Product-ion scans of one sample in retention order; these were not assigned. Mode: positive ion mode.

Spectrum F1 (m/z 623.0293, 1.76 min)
m/z|INTENSITY
269.9371|47
331.9557|74
351.9600|56
393.9683|67
477.9945|45
478.9876|41
540.0048|95
540.9994|48
623.0327|100

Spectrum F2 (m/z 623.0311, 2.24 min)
m/z|INTENSITY
393.9703|56
413.9713|33
475.9898|24
477.9890|29
540.0065|73
623.0388|100

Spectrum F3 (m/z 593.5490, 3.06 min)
m/z|INTENSITY
98.0984|5
116.0709|4
116.1079|16
158.1157|52
159.1175|7
186.1414|4
398.2840|5
416.2954|3
434.3080|10
435.3177|4
501.1870|5
573.4076|4
575.4114|4
591.4195|100

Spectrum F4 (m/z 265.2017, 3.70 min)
m/z|INTENSITY
100.0725|6
136.1115|5
145.0987|6
147.1178|6
198.1541|29
206.1726|8
207.1597|19
214.1665|14
235.1741|14
244.1763|54
256.1965|6
265.2017|100

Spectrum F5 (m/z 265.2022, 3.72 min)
m/z|INTENSITY
107.0866|3
110.0984|4
198.1549|23
199.1532|3
205.1632|4
206.1696|5
207.1606|7
215.1775|4
235.1742|16
244.1774|61
245.1805|3
253.1830|3
256.1950|4
265.2019|100

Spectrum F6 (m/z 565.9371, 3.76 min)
m/z|INTENSITY
102.0534|6
104.0541|4
129.1012|27
130.1012|4
147.1129|5
213.0865|7
215.1405|4
222.1149|4
226.1183|11
240.1335|8
244.1292|11
262.1389|9
314.1680|4
318.1093|4
337.1550|5
345.1351|4
391.1965|5
409.2121|8
415.1691|6
537.3039|5
564.3459|8
565.9365|100

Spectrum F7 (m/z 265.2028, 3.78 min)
m/z|INTENSITY
100.0753|4
126.0911|2
146.0616|2
147.1142|2
159.0908|3
159.1140|2
161.1299|2
180.1378|2
188.0686|3
198.1549|20
201.1024|2
205.1634|4
206.1712|8
207.1610|8
214.1658|4
215.1775|2
235.1729|12
244.1786|45
245.1800|3
247.1084|3
256.1949|3
265.2031|100

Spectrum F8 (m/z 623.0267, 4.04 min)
m/z|INTENSITY
455.9760|39
539.9957|100
558.0199|47
620.3459|43
623.0269|80

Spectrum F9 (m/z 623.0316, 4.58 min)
m/z|INTENSITY
125.9919|29
156.0109|48
156.0738|30
245.1026|19
274.9266|20
290.9229|22
311.0788|100
312.0800|20
331.9529|38
352.9373|20
353.9523|19
355.0462|29
373.9557|25
393.9661|59
413.9780|21
415.9731|44
455.9861|41
475.9899|41
477.9871|52
540.0051|83
558.0150|77
623.0377|59

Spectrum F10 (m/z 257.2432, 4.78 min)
m/z|INTENSITY
152.0601|18
153.0630|4
165.0682|14
166.0763|10
167.0843|100
168.0865|27
169.0613|3
179.0565|3

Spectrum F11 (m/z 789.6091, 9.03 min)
m/z|INTENSITY
184.0720|100
185.0737|21
186.0737|7
603.5221|6
604.5395|6
605.5488|5
785.5857|23
786.5842|12
787.5782|6
789.6100|10

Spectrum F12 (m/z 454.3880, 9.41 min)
m/z|INTENSITY
144.1008|4
454.3866|100

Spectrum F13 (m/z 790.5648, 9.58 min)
m/z|INTENSITY
124.9999|11
146.9811|8
184.0722|100
185.0728|16
186.0811|6
603.5289|22
604.5343|17
605.5391|8
731.4937|6
786.5977|10
788.5581|17
788.6282|16
790.5660|13

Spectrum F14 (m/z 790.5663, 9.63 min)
m/z|INTENSITY
146.9779|8
184.0716|100
185.0743|10
186.0741|6
352.2629|5
603.5303|22
604.5415|6
605.5590|5
607.4818|4
786.5818|7
787.5991|5
788.5497|17
788.6085|16
790.5601|18

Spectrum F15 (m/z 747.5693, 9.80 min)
m/z|INTENSITY
184.0718|100
185.0754|12
349.2084|6
603.5359|14
604.5380|25
605.5425|5
743.5510|6
744.5442|6
745.5676|5
747.5598|14

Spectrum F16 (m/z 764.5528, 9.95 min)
m/z|INTENSITY
124.9975|6
164.0058|2
184.0715|100
185.0724|5
186.0794|2
577.5070|2
627.5252|4
760.5730|5
761.5804|2
762.5086|5
762.6078|4

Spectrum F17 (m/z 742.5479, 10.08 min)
m/z|INTENSITY
109.0993|5
146.9799|14
164.0056|6
184.0721|100
185.0739|6
247.2405|4
537.4821|8
559.4733|4
560.4827|3
603.5345|20
604.5359|17
739.5547|3
740.5215|8
742.5569|27

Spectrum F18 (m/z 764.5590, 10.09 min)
m/z|INTENSITY
125.0010|7
146.9799|6
164.0129|2
184.0728|100
185.0747|5
186.0728|2
577.5154|3
603.5312|2
760.5682|3
761.5751|2
762.6093|3

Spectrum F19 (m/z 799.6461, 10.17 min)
m/z|INTENSITY
125.0004|8
146.9791|12
184.0719|100
185.0752|23
487.2343|4
791.5948|4
795.6068|27
796.6065|25
797.6114|15

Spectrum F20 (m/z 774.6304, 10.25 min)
m/z|INTENSITY
146.9806|9
184.0718|100
185.0753|16
186.0800|9
742.5302|5
770.5907|11
771.5892|7
772.5854|14
774.6258|10

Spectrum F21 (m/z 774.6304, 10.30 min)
m/z|INTENSITY
184.0714|100
185.0731|14
186.0725|12
389.3032|5
512.3160|6
764.5709|6
770.5787|6
772.5833|25
774.6286|25

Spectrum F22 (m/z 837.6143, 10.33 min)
m/z|INTENSITY
124.9978|3
146.9836|8
184.0722|100
185.0753|8
186.0814|2
301.2061|3
650.5164|2
652.6000|5
653.6049|8
654.6078|4
774.5197|2
776.5923|4
833.5754|6
834.5999|24
835.6100|17
837.6218|8

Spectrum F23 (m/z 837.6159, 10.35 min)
m/z|INTENSITY
124.9998|6
146.9796|13
184.0722|100
185.0751|14
207.9930|3
650.5126|5
652.6004|9
653.5613|6
653.5924|5
654.6030|3
768.5482|3
775.5672|3
776.5914|4
778.6121|3
833.6010|5
834.5939|23
835.6027|16
835.6437|15
835.8124|3
837.6162|12

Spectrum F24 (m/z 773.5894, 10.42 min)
m/z|INTENSITY
124.9982|5
146.9790|4
166.0604|5
184.0722|100
185.0739|17
186.0744|3
587.4814|3
628.5159|4
768.5656|4
769.5878|20
770.5826|15
771.6014|8
773.5883|8

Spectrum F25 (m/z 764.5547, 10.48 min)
m/z|INTENSITY
124.9986|2
135.1124|1
146.9803|13
166.0620|1
184.0721|100
185.0732|3
279.2708|2
559.5045|1
563.5090|2
577.5198|2
585.4875|2
627.5366|1
705.4797|3
760.5837|2
761.5671|2
762.5813|3
764.5543|18

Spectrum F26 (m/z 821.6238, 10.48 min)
m/z|INTENSITY
124.9982|7
146.9814|14
184.0721|100
185.0743|7
634.5375|5
635.5062|9
636.5213|6
638.5554|5
754.5228|6
757.4926|4
758.5282|9
759.5167|5
760.5110|5
806.5545|5
817.5886|42
818.5810|34
819.5795|15
821.6193|21

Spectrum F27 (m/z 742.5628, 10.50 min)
m/z|INTENSITY
124.9975|3
146.9805|9
184.0726|100
185.0742|5
239.2329|1
427.2198|1
537.4873|4
559.4701|2
603.5358|4
604.5302|2
683.4576|1
742.5619|29

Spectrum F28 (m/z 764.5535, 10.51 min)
m/z|INTENSITY
124.9996|3
135.1157|1
146.9802|11
184.0724|100
185.0745|4
186.0773|1
279.2645|2
563.4988|2
585.4818|2
627.5283|1
705.4677|2
706.4863|1
760.5750|3
761.5732|1
762.5978|4
764.5554|16

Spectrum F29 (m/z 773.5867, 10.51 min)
m/z|INTENSITY
104.1027|1
124.9986|3
146.9809|4
166.0637|1
184.0720|100
185.0767|10
186.0755|3
710.4837|2
769.5898|19
770.5884|10
771.5972|9
773.5897|8

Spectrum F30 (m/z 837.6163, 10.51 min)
m/z|INTENSITY
124.9980|7
146.9801|13
184.0714|100
185.0751|5
186.0732|3
327.2267|3
628.5305|5
650.5126|4
652.6000|8
653.5560|5
653.5927|6
774.5200|4
833.5812|16
834.5937|26
835.6124|11
835.6567|14
837.6217|15

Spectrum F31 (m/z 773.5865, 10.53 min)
m/z|INTENSITY
124.9970|8
146.9808|12
184.0366|2
184.0721|100
185.0743|21
186.0725|2
385.2808|2
585.4756|2
710.4839|2
754.5074|2
769.5871|19
770.5909|15
771.5922|6
773.5850|18

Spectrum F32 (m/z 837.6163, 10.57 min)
m/z|INTENSITY
124.9996|6
146.9795|15
184.0715|100
185.0728|6
208.0009|4
585.4766|4
652.5950|7
653.5519|8
768.5624|9
769.5461|4
776.5821|4
832.5675|5
833.5825|8
834.5892|21
835.6057|18
835.6650|17
837.6094|21

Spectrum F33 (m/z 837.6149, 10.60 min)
m/z|INTENSITY
124.9986|5
146.9792|11
184.0708|100
185.0749|9
651.5182|6
652.5892|5
653.5441|7
768.5262|6
833.5803|10
834.5887|20
834.7237|4
835.5919|17
835.6651|13
837.6152|18

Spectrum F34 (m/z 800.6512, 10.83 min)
m/z|INTENSITY
124.9997|11
135.1136|7
146.9816|13
184.0722|100
185.0762|15
186.0727|11
764.5499|7
768.5453|8
791.5672|5
794.5593|5
796.6149|4
797.6012|9
798.6014|8
800.6521|10

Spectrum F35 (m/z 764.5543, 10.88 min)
m/z|INTENSITY
124.9985|3
146.9776|8
184.0714|100
185.0742|5
186.0830|2
279.2593|3
577.5195|5
578.5158|3
627.5350|4
740.5817|4
742.5223|2
760.5738|4
762.5947|5
764.5457|8

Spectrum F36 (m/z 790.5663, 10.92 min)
m/z|INTENSITY
123.1156|2
124.9975|6
135.1191|3
146.9791|9
184.0719|100
185.0733|7
186.0744|3
279.2658|4
341.3004|1
603.5330|11
604.5413|3
605.5404|3
606.5294|2
607.5061|2
649.5299|2
731.4940|5
732.4919|3
786.6008|3
787.5931|3
787.6568|2
788.6116|21
790.5700|26

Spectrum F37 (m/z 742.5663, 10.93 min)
m/z|INTENSITY
104.1036|2
124.9974|4
146.9800|5
184.0718|100
185.0732|4
186.0729|1
537.4847|1
603.5261|9
604.5327|3
605.5295|2
608.8727|1
738.5374|1
740.5460|10
742.5682|19

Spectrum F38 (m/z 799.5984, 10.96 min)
m/z|INTENSITY
124.9971|4
146.9753|8
164.9869|3
184.0719|100
185.0752|13
186.0768|4
611.4878|2
612.5137|3
619.5087|2
743.4948|4
744.5870|3
766.5363|3
768.5819|2
791.5695|3
794.6001|2
795.6053|18
796.5992|18
797.6129|8
799.5987|9

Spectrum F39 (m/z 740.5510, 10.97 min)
m/z|INTENSITY
124.9968|6
146.9801|4
166.0600|3
184.0723|100
185.0759|7
537.4882|3
603.5366|15
604.5346|2
740.5526|7

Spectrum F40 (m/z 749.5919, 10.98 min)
m/z|INTENSITY
125.0003|5
129.0547|3
146.9806|2
184.0723|100
185.0757|11
186.0769|4
294.3056|2
361.2728|6
389.3045|4
392.2907|7
512.3052|2
570.5237|4
604.5334|5
605.5450|2
745.5921|12
746.5784|23
747.5748|20
749.5816|2

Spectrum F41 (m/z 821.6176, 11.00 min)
m/z|INTENSITY
111.1122|6
124.9971|5
146.9818|14
184.0714|100
185.0744|6
570.5223|6
638.4950|6
753.5811|10
758.5022|8
806.5720|5
810.5951|6
817.5903|11
818.5908|13
819.5767|7
821.6179|13

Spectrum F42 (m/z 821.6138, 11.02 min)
m/z|INTENSITY
124.9955|8
146.9783|12
184.0707|100
185.0710|8
570.5165|6
638.5181|4
759.5011|6
817.5839|12
818.5859|9
819.5744|5
821.6118|11

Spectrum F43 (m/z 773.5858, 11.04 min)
m/z|INTENSITY
124.9982|3
146.9793|1
164.0062|2
184.0722|100
185.0737|7
186.0755|2
769.5810|4
770.5993|11
771.6037|7
773.5844|7

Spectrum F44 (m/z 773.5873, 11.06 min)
m/z|INTENSITY
104.1013|1
124.9973|3
166.0633|1
184.0727|100
185.0756|8
186.0750|1
756.5518|3
766.5681|1
769.5877|4
770.6028|18
771.6062|11
773.5912|9

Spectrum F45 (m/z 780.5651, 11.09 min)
m/z|INTENSITY
124.9987|5
146.9805|5
184.0720|100
185.0735|4
390.2768|2
576.5023|3
577.5284|2
597.4845|2
599.4923|2
637.5471|3
756.5620|2
766.5618|2
776.6376|2
778.5662|2
780.5732|11

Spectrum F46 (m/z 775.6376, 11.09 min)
m/z|INTENSITY
93.0690|2
111.1178|2
120.9630|2
124.9996|5
146.9788|2
184.0722|100
185.0746|8
186.0793|4
389.3069|3
390.2878|1
637.5470|1
756.5480|1
758.5598|1
766.5574|1
770.6060|2
771.6088|9
772.5848|16
773.5901|14
775.6332|6

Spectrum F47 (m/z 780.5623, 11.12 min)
m/z|INTENSITY
124.9968|5
146.9776|9
166.0668|2
184.0716|100
185.0725|3
389.3008|2
575.4911|3
599.4978|2
638.5425|2
753.5766|2
756.5515|4
766.5669|3
770.5815|2
778.5752|4
780.5712|11

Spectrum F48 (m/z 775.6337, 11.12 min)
m/z|INTENSITY
120.9667|2
124.9984|3
146.9767|2
164.0098|2
184.0715|100
185.0749|7
186.0732|2
389.2973|2
463.2143|2
634.5128|3
756.5497|2
757.5503|2
771.6071|10
772.5836|15
773.5862|11
775.6359|7

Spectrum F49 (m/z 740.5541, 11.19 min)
m/z|INTENSITY
124.9995|3
135.1189|3
146.9817|5
175.1483|2
184.0730|100
185.0753|10
186.0781|6
187.0779|3
265.2534|2
603.5345|5
697.5298|2
736.5709|21
736.6649|1
737.5741|9
738.5739|4
740.5516|5

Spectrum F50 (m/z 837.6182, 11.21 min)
m/z|INTENSITY
124.9989|4
146.9800|14
184.0723|100
185.0735|7
186.0801|4
207.9959|3
489.2333|3
649.5139|6
650.5176|8
651.5122|8
652.5258|3
652.5888|4
653.5405|4
653.5901|4
774.5139|4
775.5125|5
832.5954|3
833.5831|34
834.5838|39
835.5947|16
835.6744|16
837.6225|15

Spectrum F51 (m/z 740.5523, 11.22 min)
m/z|INTENSITY
124.9958|2
146.9791|2
184.0723|100
185.0751|16
186.0743|8
603.5291|8
604.5266|2
697.5134|2
736.5739|19
737.5776|12
737.6562|2
738.5624|4

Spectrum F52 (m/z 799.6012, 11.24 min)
m/z|INTENSITY
124.9983|3
146.9799|4
167.9745|3
184.0713|100
185.0742|8
186.0768|3
649.5150|4
756.5397|3
757.5424|3
760.5817|3
761.5986|3
781.5737|3
782.5615|5
784.5821|2
795.6048|11
796.5283|3
796.6082|12
797.5216|3
797.6155|5
799.5937|6

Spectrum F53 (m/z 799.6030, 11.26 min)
m/z|INTENSITY
124.9985|7
146.9805|6
184.0725|100
185.0743|12
186.0770|6
341.2933|4
649.5189|4
723.4848|3
756.5627|4
757.5439|3
759.5507|2
760.5845|11
761.5794|3
762.5872|3
782.5566|6
783.5809|3
795.6034|9
796.5242|4
796.6073|10
797.5276|4
797.6136|9
799.6008|14

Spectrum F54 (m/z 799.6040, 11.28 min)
m/z|INTENSITY
104.1042|2
124.9979|4
146.9812|3
184.0722|100
185.0757|9
186.0765|4
649.5049|4
651.5212|3
756.5522|3
758.5603|2
760.5770|5
761.5752|3
766.5674|3
780.5352|2
782.5699|7
783.5701|3
795.6005|8
796.5294|4
796.6171|13
797.5261|3
797.6174|10
799.5944|8

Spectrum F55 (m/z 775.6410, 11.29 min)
m/z|INTENSITY
120.9667|4
146.9819|6
164.0070|9
184.0724|100
185.0775|8
186.0771|3
418.3032|3
734.5795|4
756.5422|5
757.5546|4
760.5751|4
761.5787|3
771.6107|8
772.5942|20
773.5902|11
775.6396|8

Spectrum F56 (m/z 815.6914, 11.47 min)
m/z|INTENSITY
104.1069|1
124.9983|3
146.9792|1
175.1491|1
184.0723|100
185.0755|13
186.0776|5
629.5515|4
630.5555|1
760.5895|1
811.6041|20
812.6073|19
813.6071|6
813.6774|13
813.8170|1
815.6890|5

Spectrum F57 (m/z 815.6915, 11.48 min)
m/z|INTENSITY
104.1063|2
125.0003|2
146.9798|1
166.0623|2
184.0720|100
185.0751|16
186.0766|6
629.5511|3
630.5516|2
760.5830|1
811.6025|12
812.6030|17
813.6782|12
815.6902|4

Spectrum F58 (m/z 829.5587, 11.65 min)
m/z|INTENSITY
146.9813|30
184.0728|100
185.0737|14
341.3023|9
489.2318|13
573.4741|6
574.5045|9
627.5383|11
649.5143|27
650.5128|11
666.6364|7
756.5510|8
757.5547|8
758.5392|10
758.5883|5
773.5031|11
774.5074|7
782.5614|7
825.5250|9
826.6710|9
827.6700|7

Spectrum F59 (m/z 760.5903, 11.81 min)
m/z|INTENSITY
104.1069|2
124.9995|8
146.9809|2
184.0749|100
185.0764|16
186.0770|2
734.5690|1
756.5511|2
757.5527|2
758.5652|1
760.5899|78

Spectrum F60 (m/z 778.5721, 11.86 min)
m/z|INTENSITY
124.9992|14
146.9807|82
184.0733|100
185.0776|9
239.2423|8
265.2541|7
387.2892|14
388.2957|6
441.2454|6
467.2573|15
577.5160|61
599.5017|43
600.5149|7
637.5420|7
723.4972|14
761.5987|8
774.5296|7
774.6429|11
775.5504|10
775.6446|17
776.5368|8
776.6754|6

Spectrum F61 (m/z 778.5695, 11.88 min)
m/z|INTENSITY
121.1033|6
146.9816|83
184.0733|100
185.0772|7
239.2371|9
265.2558|6
387.2886|12
390.2886|6
392.3063|7
467.2605|8
577.5191|32
591.5359|9
599.5057|21
637.5555|9
723.4949|11
756.5612|6
774.5355|11
774.6354|8
775.5514|9
775.6415|12
776.6473|9
778.5583|34

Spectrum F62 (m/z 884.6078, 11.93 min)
m/z|INTENSITY
184.0717|5
283.0190|4
365.0991|3
387.2889|3
599.4979|3
625.5057|5
626.5215|3
746.5042|4
782.5540|4
783.5797|3
881.5087|6
882.4996|3
884.6044|100

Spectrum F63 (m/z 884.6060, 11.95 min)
m/z|INTENSITY
146.9826|1
184.0705|2
347.0842|1
365.0975|1
599.5013|1
626.5157|1
722.5562|1
782.5564|1
884.6075|100

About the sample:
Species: Homo sapiens
Mass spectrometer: maXis
Extract: ethyl acetate:methanol:water 2:2:1
Material: lung tissue
Clinical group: cystic fibrosis
Title: Cystic Fibrosis Human lung tissue
